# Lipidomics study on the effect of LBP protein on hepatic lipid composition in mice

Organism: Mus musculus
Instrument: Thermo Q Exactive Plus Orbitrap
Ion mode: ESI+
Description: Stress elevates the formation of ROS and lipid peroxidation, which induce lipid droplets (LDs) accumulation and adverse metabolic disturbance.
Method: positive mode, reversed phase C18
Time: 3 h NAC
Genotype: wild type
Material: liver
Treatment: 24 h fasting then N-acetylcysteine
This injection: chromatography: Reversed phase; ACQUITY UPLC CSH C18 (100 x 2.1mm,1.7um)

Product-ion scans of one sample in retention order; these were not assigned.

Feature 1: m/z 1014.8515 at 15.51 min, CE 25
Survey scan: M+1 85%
88.1124 100

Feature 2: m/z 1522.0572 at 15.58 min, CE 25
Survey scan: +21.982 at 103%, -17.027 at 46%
81.0703 25
95.0858 23
109.1015 13
121.1011 9
123.1169 10
263.2366 11
274.9684 40
278.9402 9
599.5023 92
600.5043 16
601.5172 44
602.5220 17
603.5260 10
625.5182 43
626.5215 22
627.5330 100
628.5378 24
629.5393 11

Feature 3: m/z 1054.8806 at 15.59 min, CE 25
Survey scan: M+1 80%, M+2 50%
102.1280 100
103.1315 5
184.0729 4

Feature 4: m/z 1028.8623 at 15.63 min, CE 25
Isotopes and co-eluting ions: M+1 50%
102.1279 100

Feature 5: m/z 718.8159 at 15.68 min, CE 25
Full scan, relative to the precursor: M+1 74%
79.8717 1
184.0729 3
301.2348 1
718.8150 100

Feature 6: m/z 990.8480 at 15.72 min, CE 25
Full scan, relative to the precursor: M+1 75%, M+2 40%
88.0761 3
88.1124 100
102.1279 8

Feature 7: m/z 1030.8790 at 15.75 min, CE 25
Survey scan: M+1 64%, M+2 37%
102.1279 100

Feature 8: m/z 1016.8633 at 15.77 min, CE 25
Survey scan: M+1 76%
88.0761 3
88.1124 100
102.1279 7

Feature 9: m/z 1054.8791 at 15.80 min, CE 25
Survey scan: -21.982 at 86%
102.1279 100

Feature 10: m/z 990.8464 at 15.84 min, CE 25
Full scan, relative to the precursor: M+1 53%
88.1124 100

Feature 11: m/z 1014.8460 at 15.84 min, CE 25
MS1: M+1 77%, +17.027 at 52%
88.1124 100
102.1276 4

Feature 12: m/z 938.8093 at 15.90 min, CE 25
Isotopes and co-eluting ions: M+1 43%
88.1124 100
95.8568 8
262.2516 13
264.2691 11
751.0430 8
784.1235 9
